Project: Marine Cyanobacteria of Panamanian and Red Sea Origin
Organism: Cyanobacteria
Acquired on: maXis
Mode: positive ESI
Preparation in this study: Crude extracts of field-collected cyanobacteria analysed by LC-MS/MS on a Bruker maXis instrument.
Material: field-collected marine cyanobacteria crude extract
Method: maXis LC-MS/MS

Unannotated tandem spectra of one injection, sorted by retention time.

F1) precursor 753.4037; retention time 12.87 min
Tall [over 40%]: 709.3810 710.3842 711.3801. Medium [10 to 40%]: 712.3834. Short [up to 10%]: 693.3467 695.3509 713.3807 750.5199.

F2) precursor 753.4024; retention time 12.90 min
Tall [over 40%]: 709.3798 710.3824 711.3808 712.3823. Medium [10 to 40%]: 713.3846. Short [up to 10%]: 693.3502 695.3500.

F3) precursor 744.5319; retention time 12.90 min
Tall [over 40%]: 251.0917 709.3799 742.5191 744.5352. Medium [10 to 40%]: 205.0858 223.0949 233.0801 252.0935 269.1018 463.2300 575.3530 630.3965 635.3732 687.4775 688.4953. Short [up to 10%]: 177.0893 308.1471 685.5284.

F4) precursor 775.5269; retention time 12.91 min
Tall [over 40%]: 349.1358 773.4883 775.5317. Medium [10 to 40%]: 146.1141 152.0514 166.0332 184.0407 185.0432 188.0486 189.0561 203.1542 219.0944 351.1396 370.2217 451.2251 663.4058 773.3116 773.5800.

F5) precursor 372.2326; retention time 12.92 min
Tall [over 40%]: 141.0569 152.0503 166.0672 170.0988 178.0659 220.1192 328.1889 356.2176 357.2242 358.2211 372.2299. Medium [10 to 40%]: 97.0071 117.0688 127.8446 131.1101 134.0955 164.9353 217.0963.

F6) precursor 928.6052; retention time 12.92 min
Tall [over 40%]: 565.2433 593.2730 653.2957 654.2970 928.6110. Medium [10 to 40%]: 344.1847 503.2405 521.2496 566.2466 566.2823 594.2780 595.2808 606.2446 607.2545 608.2548 799.5479 885.5463 886.5527.

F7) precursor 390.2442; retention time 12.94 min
Tall [over 40%]: 134.0956 188.0534 390.2444. Medium [10 to 40%]: 118.0651 119.0749 135.0984 140.0536 173.0254 178.0706 189.0550 219.0956 388.2285. Short [up to 10%]: 97.0119 128.0621 155.0816 179.0688 180.0833 186.0353.

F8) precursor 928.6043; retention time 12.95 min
Tall [over 40%]: 565.2433 593.2733 594.2787 653.2952 928.6088. Medium [10 to 40%]: 372.1829 390.1886 503.2415 521.2524 566.2473 566.2773 567.2502 606.2432 607.2514 608.2548 654.2997 799.5422 885.5464.

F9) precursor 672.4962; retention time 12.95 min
Tall [over 40%]: 390.2450. Medium [10 to 40%]: 372.2353 391.2472 420.2173. Short [up to 10%]: 358.2182 373.2383 392.2519 393.2371 421.2184 672.5003.

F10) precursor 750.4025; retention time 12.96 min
Tall [over 40%]: 709.3834 711.3823. Medium [10 to 40%]: 710.3849 712.3827. Short [up to 10%]: 251.0917 747.5012 748.5063.

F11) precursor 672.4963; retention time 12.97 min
Tall [over 40%]: 390.2473. Medium [10 to 40%]: 372.2350 391.2496. Short [up to 10%]: 188.0525 358.2197 373.2373 392.2456 420.2173.

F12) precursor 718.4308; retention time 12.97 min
Tall [over 40%]: 718.4365. Medium [10 to 40%]: 141.0556 166.0692 180.0844 181.0927 182.0962 232.1202 274.1734 308.1565 342.2228 343.2240 358.2250 372.2323 373.2424 374.2410 390.2487 391.2490 716.5332.

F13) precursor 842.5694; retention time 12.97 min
Tall [over 40%]: 842.5734. Medium [10 to 40%]: 254.1519 300.1608 318.1715 346.1637 364.1772 670.4250 782.5593 783.5660 839.6740. Short [up to 10%]: 122.0960 328.1548 372.2401 374.2442 566.2630 722.5453 839.5370 840.3638.

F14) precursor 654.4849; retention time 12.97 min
Tall [over 40%]: 404.2268 654.4879. Medium [10 to 40%]: 178.0733 180.0821 208.0778 232.0768 354.1899 372.1997 372.2302 390.2468 405.2283 651.4818 652.4675. Short [up to 10%]: 122.0961 166.0692 236.0741 336.1798 447.3454.

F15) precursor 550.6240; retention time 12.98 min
Tall [over 40%]: 550.6291. Medium [10 to 40%]: 134.0990 140.0508 188.0509 219.1026 241.1888 374.2455. Short [up to 10%]: 135.0995 147.1163 153.0612 156.0629 188.0126 201.0932 221.0910 225.1621 372.2356 442.4811 532.4330.

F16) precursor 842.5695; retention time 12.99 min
Tall [over 40%]: 842.5733. Medium [10 to 40%]: 318.1721 346.1663 364.1758 782.5519. Short [up to 10%]: 123.0928 255.1406 300.1588 301.1637 310.1545 328.1548 347.1669 566.2906 610.4088 671.4395 730.4541 731.4566 783.5567.

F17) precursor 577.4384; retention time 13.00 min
Tall [over 40%]: 577.4467. Medium [10 to 40%]: 134.0970 188.0550 219.0951 246.1497 295.1901 562.2886 562.3340 562.8085 575.4360. Short [up to 10%]: 107.0491 140.0587 155.0834 181.0869 561.2994 574.3957 574.8995 575.3862.

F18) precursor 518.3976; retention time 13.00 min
Tall [over 40%]: 240.1044 518.4020. Medium [10 to 40%]: 97.0125 241.1077 242.1036 515.3506. Short [up to 10%]: 114.0333 134.0955 167.0757 188.0481 195.0363 222.0950 391.2712 490.5197 501.3514 503.8945 515.2980 516.3586.

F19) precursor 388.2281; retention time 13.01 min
Tall [over 40%]: 178.0680 388.2293. Medium [10 to 40%]: 134.0958 140.0523 188.0529 338.1904 356.2058 370.2179. Short [up to 10%]: 97.0088 107.0896 121.0651 152.0530 163.0460 179.0711 192.0830 220.0778 286.1664 357.2011.

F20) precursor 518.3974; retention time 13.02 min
Tall [over 40%]: 240.1049 518.3998. Medium [10 to 40%]: 241.1085. Short [up to 10%]: 96.0811 111.1147 114.0339 133.0864 141.0323 151.0597 166.0654 169.0840 178.0664 222.0936 267.1481 458.2437 515.3549 516.3484 516.4862.

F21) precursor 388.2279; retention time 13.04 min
Tall [over 40%]: 388.2316. Medium [10 to 40%]: 178.0679 188.0527 286.1614 338.1872 356.2051 370.2235. Short [up to 10%]: 152.0529 153.0570 179.0746 186.0379 192.0836 192.1915 228.0856 310.1602 339.1894 357.2056 372.2335.

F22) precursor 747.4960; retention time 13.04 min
Tall [over 40%]: 709.3810 710.3834. Medium [10 to 40%]: 251.0912 711.3810 747.5027. Short [up to 10%]: 744.5356 745.5361.

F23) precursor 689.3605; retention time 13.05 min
Tall [over 40%]: 188.0530 689.3702. Medium [10 to 40%]: 134.0935 152.9862 189.0554 219.0923 372.2319 374.2469 375.2519 391.2447 686.5208 686.6202 687.4933 687.6330. Short [up to 10%]: 97.0095 373.2444 410.1635 502.3242.

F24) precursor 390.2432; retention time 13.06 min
Tall [over 40%]: 134.0969 178.0686 188.0526 388.2307. Medium [10 to 40%]: 97.0100 111.0234 140.0491 141.0711 149.0340 152.0542 173.0283 179.0751 189.0551 192.0836 219.0932 356.2041 370.2222 390.2445.

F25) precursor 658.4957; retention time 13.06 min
Tall [over 40%]: 225.0759 489.3176 658.5000. Medium [10 to 40%]: 161.0584 179.0696 207.0650 208.0773 226.0777 377.1921 404.2254 490.3204 546.3774 549.3391 601.4415 602.4428 656.4913. Short [up to 10%]: 189.0542 437.2151.

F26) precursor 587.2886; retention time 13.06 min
Tall [over 40%]: 134.0957 219.0941. Medium [10 to 40%]: 140.0515 178.0654 188.0507 220.0973 247.1364 342.2256 459.7627 460.2616 568.2963 568.8077 569.3070 569.8174 570.3102 570.8066 585.2825 587.2896.

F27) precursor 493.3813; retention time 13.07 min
Tall [over 40%]: 493.3847. Medium [10 to 40%]: 203.1560. Short [up to 10%]: 188.0464 223.1263 269.1422 381.2607 387.8676.

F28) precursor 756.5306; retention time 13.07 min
Tall [over 40%]: 711.3787 712.3834 756.5383. Medium [10 to 40%]: 274.1417 320.1473 584.3895 644.4089 696.5062 697.5237 713.3833. Short [up to 10%]: 118.1231 256.1320 292.1587 302.1384 321.1486 472.2640 645.4194 695.3519.

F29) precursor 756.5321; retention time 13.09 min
Tall [over 40%]: 756.5370. Medium [10 to 40%]: 320.1486 584.3929 711.3782 712.3783. Short [up to 10%]: 256.1339 274.1440 292.1529 302.1366 321.1524 472.2704 585.3901 644.4171 645.4134 696.5138 697.5148 713.3800 754.5540.

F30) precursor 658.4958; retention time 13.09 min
Tall [over 40%]: 207.0645 225.0760 601.4442 658.5012. Medium [10 to 40%]: 161.0598 179.0684 189.0542 226.0773 377.1911 404.2214 489.3170 546.3742 549.3375 550.3414 602.4438 655.4978 656.4947. Short [up to 10%]: 355.2123.

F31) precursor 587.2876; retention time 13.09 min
Tall [over 40%]: 134.0948 219.0925. Medium [10 to 40%]: 135.0982 140.0513 178.0682 188.0525 220.1001 338.1945 459.2572 459.7568 460.2559 460.7530 477.7535 568.7985 569.3005 569.8061 570.3094 587.2843.

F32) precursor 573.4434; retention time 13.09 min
Tall [over 40%]: 573.4443. Medium [10 to 40%]: 188.0485 319.2238 571.2010 571.4230. Short [up to 10%]: 146.1145 147.1159 166.0695 187.1486 219.0903 358.2064 496.8421 548.8974 570.7689 571.3649.

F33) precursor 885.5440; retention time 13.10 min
Tall [over 40%]: 885.5515. Medium [10 to 40%]: 146.1161 531.2434 532.2402 547.2300 548.2341 549.2482 559.2362 591.2601 592.2639 606.2562 607.2509 608.2625 609.2582 628.2924 661.4547 664.4115 883.6860.

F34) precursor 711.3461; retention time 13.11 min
Tall [over 40%]: 639.3936 675.3741 711.3463. Medium [10 to 40%]: 134.0949 188.0515 640.3976 676.3744 677.3676. Short [up to 10%]: 174.0862 177.0917 178.0700 315.1524 371.1040 372.2300 390.2495 399.3176 641.4036 708.5317.

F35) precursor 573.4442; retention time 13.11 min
Tall [over 40%]: 573.4474. Medium [10 to 40%]: 134.0976 181.0960 188.0530 219.0940 319.2211 571.4384. Short [up to 10%]: 116.0566 142.0578 143.0670 160.1194 163.1504 297.1360 372.2373 500.2759 552.8041 570.3409 571.3436.

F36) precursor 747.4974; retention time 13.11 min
Tall [over 40%]: 709.3778. Medium [10 to 40%]: 710.3824 711.3798 747.5027. Short [up to 10%]: 166.0688 188.0536 219.0912 251.0925 320.1465 554.4091 576.3872 688.5057 689.5103 693.3519 744.3250 744.5318 745.4703 745.5220.

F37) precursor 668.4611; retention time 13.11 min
Tall [over 40%]: 390.2457. Medium [10 to 40%]: 372.2369 391.2489 412.2223. Short [up to 10%]: 121.1007 134.0968 358.2198 413.2272 666.4734 668.4601.

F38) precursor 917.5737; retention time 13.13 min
Tall [over 40%]: 579.2601 591.2592 607.2541 915.5980 917.5784. Medium [10 to 40%]: 503.2411 531.2380 552.2721 565.2440 577.2811 580.2644 592.2617 606.2438 637.3047 638.2999 639.2795 640.2805 885.5476.

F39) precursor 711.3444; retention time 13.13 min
Tall [over 40%]: 639.3935 711.3480. Medium [10 to 40%]: 188.0514 640.3954 675.3708 676.3719 677.3646. Short [up to 10%]: 166.0660 174.0899 177.0894 189.0597 241.0761 328.2044 372.2332 457.2735 617.4042 678.3786 708.5259.

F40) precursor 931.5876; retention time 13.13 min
Tall [over 40%]: 931.5923. Medium [10 to 40%]: 503.2440 521.2538 565.2457 566.2466 572.2218 593.2739 594.2792 595.3004 607.2513 653.2956 654.3060 799.5477 843.5499 927.5398 928.6141 929.6428. Short [up to 10%]: 606.2364.

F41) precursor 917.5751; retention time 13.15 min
Tall [over 40%]: 591.2595 915.5954 917.5793. Medium [10 to 40%]: 503.2414 531.2413 552.2745 559.2316 565.2450 577.2776 579.2622 580.2614 592.2620 593.2623 606.2426 607.2524 637.3025 639.2804 640.2927.

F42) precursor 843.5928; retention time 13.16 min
Tall [over 40%]: 843.6023. Medium [10 to 40%]: 167.0652 295.1643 300.1540 346.1624 347.1698 503.2456 504.2483 564.2368 565.2438 566.2489 567.2891 731.4750 783.5815 784.5916. Short [up to 10%]: 178.0642 364.1786 782.5493.

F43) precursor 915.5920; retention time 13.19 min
Tall [over 40%]: 591.2622 592.2647 915.5992. Medium [10 to 40%]: 531.2407 559.2320 577.2794 579.2603 580.2647 607.2584 637.3012 638.3019 639.2831. Short [up to 10%]: 503.2462 532.2421 636.2932 640.2834 869.5555 885.5504.

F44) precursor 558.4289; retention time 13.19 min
Tall [over 40%]: 558.4354. Medium [10 to 40%]: 139.0582 219.0935 555.4697. Short [up to 10%]: 121.0988 131.0865 140.0555 157.0933 159.1189 173.1286 231.1161 235.1134 246.1875 298.1810 539.5159 555.8875 556.4926 556.5320.

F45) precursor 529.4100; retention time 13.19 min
Tall [over 40%]: 529.4149. Medium [10 to 40%]: 105.0685. Short [up to 10%]: 106.0745 115.0242 134.0947 178.0819 208.0883 219.0889 319.1813 335.1122 395.1797 425.3579 527.2569 527.3918.

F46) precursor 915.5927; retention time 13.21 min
Tall [over 40%]: 591.2603 915.6006. Medium [10 to 40%]: 531.2404 532.2401 559.2341 577.2805 578.2850 579.2613 592.2613 593.2667 607.2523 637.2988 639.2810. Short [up to 10%]: 549.2551 552.2756 590.2524 636.2916 638.3051.

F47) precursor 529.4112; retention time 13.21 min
Tall [over 40%]: 529.4138. Medium [10 to 40%]: 105.0711 425.3418. Short [up to 10%]: 103.0659 147.1138 188.0487 219.0882 319.1775 426.3564 526.1092 527.3832.

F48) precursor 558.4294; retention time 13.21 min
Tall [over 40%]: 558.4337. Medium [10 to 40%]: 173.1295. Short [up to 10%]: 111.0166 131.0856 134.1000 145.1046 152.0480 159.1111 166.0641 188.0560 201.1210 219.1014 235.1131 537.8000 555.3679 555.4507 556.4419 556.5562.

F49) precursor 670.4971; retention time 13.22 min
Tall [over 40%]: 390.2454 670.4996. Medium [10 to 40%]: 135.1169 152.0548 188.0514 189.0568 208.0799 334.1227 358.2257 372.2363 388.2224 391.2484 420.2294 446.2496 558.3723 559.3824 668.3446 668.6115.

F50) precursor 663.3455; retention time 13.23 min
Tall [over 40%]: 188.0525. Medium [10 to 40%]: 134.0954 189.0545 190.0473 219.0925 390.2415 391.2458 661.4697 663.3517. Short [up to 10%]: 145.1015 147.1118 152.0537 154.9830 204.1363 276.1271 358.2172 447.2645 660.4861.

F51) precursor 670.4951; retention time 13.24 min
Tall [over 40%]: 670.4990. Medium [10 to 40%]: 372.2318 376.2212 390.2458 447.2596 558.3708 668.5179. Short [up to 10%]: 134.0946 139.1177 188.0520 190.0499 420.2243 446.2437 559.3795 655.5012 663.8120 667.3527 668.8019.

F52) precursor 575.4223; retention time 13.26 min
Tall [over 40%]: 575.4272. Medium [10 to 40%]: 188.0549 463.3055 464.3109. Short [up to 10%]: 134.1002 325.2766 351.1786 418.7043 572.4097.

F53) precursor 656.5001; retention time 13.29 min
Tall [over 40%]: 654.4911 656.5080. Medium [10 to 40%]: 134.0944 140.0528 166.0680 388.2317 390.2487 624.4749. Short [up to 10%]: 121.0995 129.0650 135.1154 143.0852 178.0704 180.0826 189.0516 342.2199 617.3769 654.3540.

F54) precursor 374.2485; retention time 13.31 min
Tall [over 40%]: 374.2522. Short [up to 10%]: 91.0549 122.0938 135.1145 137.0476 140.0537 145.1031 171.1446 179.0879 180.0906 211.1263 230.0971 261.1577 340.2153 342.2339 343.2274 372.2357 372.2794.

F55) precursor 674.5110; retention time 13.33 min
Tall [over 40%]: 390.2455. Medium [10 to 40%]: 105.0749 140.0511 222.0945 358.2224 372.2359 373.2378 388.2292 391.2516 392.2456 420.2322 563.3669 671.5043 671.5473 674.5159. Short [up to 10%]: 145.1021 241.0775 274.1641.

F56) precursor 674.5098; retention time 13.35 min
Tall [over 40%]: 372.2332 390.2466. Medium [10 to 40%]: 358.2170 373.2374 391.2485 420.2312 674.5171. Short [up to 10%]: 97.0104 140.0509 157.0989 161.1371 180.0804 219.0960 241.0753 389.2270 390.3078 418.2843 671.5052.

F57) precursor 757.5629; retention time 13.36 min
Tall [over 40%]: 757.5703. Medium [10 to 40%]: 301.0648 515.3844 645.4461. Short [up to 10%]: 188.0493 320.1545 355.0712 359.0276 372.2321 401.2714 431.2543 432.2352 516.3856 543.3749 561.4145 646.4464 754.5330 755.4305.

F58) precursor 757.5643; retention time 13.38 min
Tall [over 40%]: 757.5683. Medium [10 to 40%]: 225.0415 241.0771 431.2509 432.2345 515.3777 645.4456. Short [up to 10%]: 134.0976 219.0944 239.0959 300.0558 355.0684 410.3015 516.3804 646.4436 647.4611 685.4352 755.6306.

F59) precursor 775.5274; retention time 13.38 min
Tall [over 40%]: 775.5317. Medium [10 to 40%]: 663.4005. Short [up to 10%]: 161.0688 166.0796 188.0536 219.0986 240.1068 335.2126 360.2422 477.2133 550.8336 664.4152 665.4285 725.7558 772.4102 772.6148 773.3513 773.5411.

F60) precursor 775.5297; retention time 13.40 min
Tall [over 40%]: 775.5370. Medium [10 to 40%]: 370.2243 663.4045 664.4291 773.5911. Short [up to 10%]: 105.0706 188.0517 193.0555 222.0835 267.0854 285.0994 372.1862 521.3795 665.4011 771.6124 773.0342 773.4139 773.7639.
